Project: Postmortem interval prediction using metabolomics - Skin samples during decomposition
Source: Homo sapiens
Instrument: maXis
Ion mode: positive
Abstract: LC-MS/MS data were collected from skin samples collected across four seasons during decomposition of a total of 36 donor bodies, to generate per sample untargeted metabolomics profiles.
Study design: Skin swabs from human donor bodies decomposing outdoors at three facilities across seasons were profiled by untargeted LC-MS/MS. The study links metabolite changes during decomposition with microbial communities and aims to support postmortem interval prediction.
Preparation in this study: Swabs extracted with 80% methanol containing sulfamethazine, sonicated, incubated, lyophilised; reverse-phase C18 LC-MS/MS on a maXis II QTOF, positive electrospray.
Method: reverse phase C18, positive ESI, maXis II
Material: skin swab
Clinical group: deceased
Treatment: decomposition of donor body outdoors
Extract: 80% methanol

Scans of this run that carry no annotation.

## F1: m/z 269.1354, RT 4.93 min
1. 99.0805 : 415
2. 101.0575 : 346
3. 107.0856 : 574
4. 113.0932 : 703
5. 127.0744 : 673
6. 131.9629 : 564
7. 151.1154 : 396
8. 159.1288 : 840
9. 163.0735 : 791
10. 193.1218 : 287
11. 195.1032 : 465
12. 207.7943 : 455
13. 210.1567 : 574
14. 222.1693 : 425
15. 225.1896 : 336
16. 229.2245 : 406
17. 245.0444 : 396
18. 249.1483 : 356
19. 249.1734 : 544
20. 250.1728 : 495
21. 251.1697 : 1830
22. 251.1906 : 722
23. 252.1863 : 366
24. 253.1115 : 287
25. 253.2162 : 376
26. 267.1286 : 712
27. 267.1600 : 1187
28. 269.1341 : 10000

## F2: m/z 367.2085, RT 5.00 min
1. 125.0976 : 281
2. 149.0629 : 290
3. 181.0872 : 368
4. 189.0948 : 362
5. 195.0982 : 1181
6. 203.0988 : 275
7. 207.0955 : 1085
8. 208.1018 : 287
9. 221.1163 : 658
10. 229.1348 : 439
11. 261.1110 : 625
12. 262.1178 : 398
13. 263.1224 : 314
14. 263.1695 : 311
15. 275.1242 : 580
16. 279.1199 : 1396
17. 280.1148 : 308
18. 293.1328 : 992
19. 333.1740 : 723
20. 333.2039 : 2203
21. 334.2086 : 699
22. 347.2178 : 457
23. 349.2019 : 359
24. 365.1343 : 10000
25. 365.1956 : 1696
26. 365.2269 : 923
27. 365.3155 : 314
28. 367.2100 : 6299

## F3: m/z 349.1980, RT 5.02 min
1. 107.0872 : 202
2. 111.0774 : 253
3. 135.1169 : 210
4. 139.1158 : 291
5. 141.0960 : 180
6. 143.0730 : 197
7. 173.0992 : 278
8. 181.0829 : 177
9. 187.0992 : 210
10. 203.0654 : 238
11. 203.1054 : 2352
12. 204.0863 : 248
13. 204.1082 : 432
14. 205.0968 : 195
15. 219.1017 : 546
16. 233.1069 : 453
17. 252.1969 : 187
18. 275.1239 : 4500
19. 275.2051 : 195
20. 276.0853 : 187
21. 276.1327 : 1014
22. 291.1987 : 187
23. 331.1928 : 756
24. 332.1953 : 493
25. 333.2068 : 283
26. 347.1748 : 432
27. 347.2405 : 212
28. 349.1969 : 10000

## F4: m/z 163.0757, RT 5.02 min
1. 105.0334 : 10000
2. 105.0717 : 1622
3. 107.0540 : 2109

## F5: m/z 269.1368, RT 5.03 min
1. 100.1128 : 839
2. 109.1093 : 684
3. 121.0832 : 228
4. 141.1270 : 1007
5. 148.1223 : 671
6. 163.0767 : 444
7. 166.1252 : 707
8. 169.1193 : 551
9. 177.1335 : 515
10. 191.1337 : 312
11. 208.1156 : 587
12. 213.0473 : 168
13. 217.0791 : 875
14. 225.1518 : 587
15. 233.1541 : 492
16. 235.1711 : 528
17. 248.0882 : 551
18. 249.1389 : 528
19. 249.2254 : 564
20. 251.1529 : 408
21. 251.1954 : 348
22. 262.0884 : 540
23. 267.1674 : 2183
24. 269.1399 : 10000

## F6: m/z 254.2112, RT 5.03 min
1. 105.0316 : 1705
2. 107.0828 : 1318
3. 115.0775 : 1499
4. 123.0857 : 1886
5. 133.0732 : 1137
6. 148.0852 : 1085
7. 149.1371 : 1344
8. 153.0506 : 1370
9. 163.0674 : 1215
10. 163.1191 : 1938
11. 167.1498 : 1292
12. 171.1185 : 1654
13. 173.0294 : 2300
14. 175.1485 : 1188
15. 183.1916 : 1370
16. 184.1241 : 1576
17. 198.1183 : 1421
18. 201.1442 : 1137
19. 207.1764 : 1395
20. 210.1220 : 1499
21. 213.1449 : 1344
22. 215.1536 : 1318
23. 223.1622 : 1473
24. 226.2181 : 2351
25. 235.0609 : 1137
26. 235.1305 : 1835
27. 237.2140 : 2067
28. 254.2118 : 10000

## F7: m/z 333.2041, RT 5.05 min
1. 105.0179 : 359
2. 105.0365 : 469
3. 139.1204 : 342
4. 143.0780 : 370
5. 149.0305 : 375
6. 149.0600 : 2664
7. 150.0638 : 508
8. 151.0706 : 474
9. 155.1037 : 320
10. 179.1134 : 337
11. 180.1122 : 364
12. 189.1160 : 364
13. 201.1179 : 370
14. 203.0924 : 353
15. 212.1553 : 403
16. 217.1373 : 370
17. 223.1026 : 331
18. 225.1087 : 684
19. 261.1469 : 447
20. 277.1489 : 325
21. 285.0889 : 337
22. 299.2017 : 623
23. 315.1292 : 425
24. 316.2015 : 529
25. 317.2146 : 927
26. 331.1567 : 325
27. 331.1893 : 1197
28. 333.2015 : 10000

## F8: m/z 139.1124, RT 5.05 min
1. 83.0468 : 3403
2. 96.0435 : 3298
3. 109.0587 : 2356
4. 120.0399 : 2146
5. 139.1149 : 10000

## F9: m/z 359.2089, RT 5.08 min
1. 95.0849 : 1643
2. 100.0759 : 1334
3. 105.0339 : 2444
4. 113.0997 : 1355
5. 119.0833 : 1643
6. 139.1190 : 1520
7. 149.0575 : 1355
8. 149.0917 : 1478
9. 163.0799 : 10000
10. 164.0735 : 1396
11. 173.1029 : 1355
12. 179.0640 : 1334
13. 179.1387 : 1478
14. 185.1007 : 1252
15. 209.1200 : 1827
16. 213.1095 : 4333
17. 227.1172 : 1520
18. 241.0748 : 1252
19. 243.1538 : 1560
20. 277.2020 : 2321
21. 295.2290 : 2771
22. 296.2320 : 2771
23. 313.1995 : 1746
24. 339.2812 : 1581
25. 341.1898 : 2505
26. 357.2014 : 3921
27. 357.2993 : 1417
28. 359.2116 : 2834

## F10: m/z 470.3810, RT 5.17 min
1. 94.0758 : 918
2. 107.0824 : 1282
3. 109.1015 : 1674
4. 125.0943 : 1295
5. 170.1152 : 4441
6. 171.1181 : 931
7. 178.1320 : 1120
8. 188.1303 : 2644
9. 209.1168 : 945
10. 211.1216 : 891
11. 213.1452 : 1053
12. 229.1535 : 1241
13. 233.0768 : 4993
14. 260.9572 : 931
15. 261.0738 : 2510
16. 261.1112 : 9150
17. 262.1067 : 1727
18. 263.2184 : 945
19. 277.2154 : 1107
20. 283.1525 : 1741
21. 291.0602 : 958
22. 295.2370 : 1484
23. 303.1519 : 958
24. 452.2472 : 945
25. 452.3414 : 1161
26. 468.2545 : 958
27. 468.3041 : 1093
28. 470.3811 : 10000

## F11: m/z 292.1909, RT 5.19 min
1. 91.0553 : 7936
2. 95.0808 : 2250
3. 105.0690 : 2980
4. 113.0997 : 1732
5. 120.0483 : 2067
6. 120.0784 : 5503
7. 121.0463 : 1794
8. 135.1156 : 1975
9. 146.8263 : 1732
10. 151.0990 : 2037
11. 151.1203 : 1580
12. 157.0824 : 1702
13. 159.1093 : 1885
14. 163.0669 : 1763
15. 163.1468 : 3465
16. 175.1190 : 2310
17. 177.1280 : 2980
18. 191.1122 : 2402
19. 215.0239 : 1580
20. 219.1421 : 2431
21. 223.1222 : 1642
22. 233.1588 : 1825
23. 247.2158 : 2645
24. 257.1855 : 1825
25. 273.1878 : 3436
26. 274.1845 : 2279
27. 275.2038 : 10000
28. 292.1947 : 6596

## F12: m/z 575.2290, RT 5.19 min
1. 189.1155 : 1171
2. 227.1299 : 519
3. 233.0779 : 1483
4. 260.9824 : 552
5. 261.0365 : 778
6. 261.1064 : 10000
7. 261.1574 : 732
8. 262.1063 : 1244
9. 263.1081 : 586
10. 267.1506 : 665
11. 277.2003 : 552
12. 291.2029 : 885
13. 311.1219 : 739
14. 333.2094 : 752
15. 335.2189 : 1882
16. 337.1026 : 7397
17. 337.2376 : 559
18. 338.1014 : 2355
19. 365.1357 : 5244
20. 365.1858 : 1171
21. 365.2100 : 1025
22. 366.1335 : 925
23. 367.2007 : 1304
24. 400.2520 : 539
25. 557.3184 : 599
26. 560.3641 : 532
27. 573.3021 : 718
28. 573.3841 : 699
